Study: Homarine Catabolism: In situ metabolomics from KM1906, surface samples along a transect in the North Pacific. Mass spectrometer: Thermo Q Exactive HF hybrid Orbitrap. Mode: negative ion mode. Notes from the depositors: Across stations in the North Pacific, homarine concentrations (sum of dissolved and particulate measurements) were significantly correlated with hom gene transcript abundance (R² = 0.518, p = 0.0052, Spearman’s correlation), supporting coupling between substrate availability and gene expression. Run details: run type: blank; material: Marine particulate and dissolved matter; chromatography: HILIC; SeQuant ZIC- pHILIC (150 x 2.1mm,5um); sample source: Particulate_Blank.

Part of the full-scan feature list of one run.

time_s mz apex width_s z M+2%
737 214.080 3.0e5 82 - -
738 95.983 4.5e4 8 - -
738 177.040 3.9e4 5 - -
739 141.000 2.0e5 25 - -
739 112.998 6.2e4 18 - -
739 105.935 4.6e4 5 - -
740 75.008 1.3e5 45 - -
740 135.960 1.2e5 47 - -
740 263.912 7.4e4 10 - -
740 272.925 6.2e4 45 - -
740 87.008 5.6e4 15 - -
740 258.944 4.8e4 6 - -
740 93.033 1.8e5 8 - -
740 228.070 7.4e4 33 - -
740 135.035 5.1e4 31 - -
740 184.937 3.9e4 5 - -
742 250.963 4.1e4 10 - -
743 111.019 5.4e4 19 - -
743 72.992 5.1e4 12 - -
743 158.016 4.5e4 16 - -
744 172.062 7.1e4 6 - -
745 120.037 8.1e4 15 - -
745 141.965 5.5e4 51 - -
745 194.970 5.3e4 12 - -
745 164.939 4.1e4 9 - -
746 77.053 3.1e5 16 - -
746 114.973 4.3e4 16 - -
747 375.119 2.9e5 14 - -
747 130.040 2.2e5 9 - -
747 118.040 1.8e5 8 - -
747 157.051 1.8e5 15 - -
747 355.154 7.7e4 13 - -
747 144.056 7.6e4 23 - -
747 173.046 7.1e4 5 - -
747 146.071 6.9e4 6 - -
747 222.929 5.7e4 28 - -
747 149.046 5.2e4 5 - -
748 145.051 3.0e5 8 - -
748 121.051 2.3e5 18 - -
748 134.035 1.9e5 7 - -
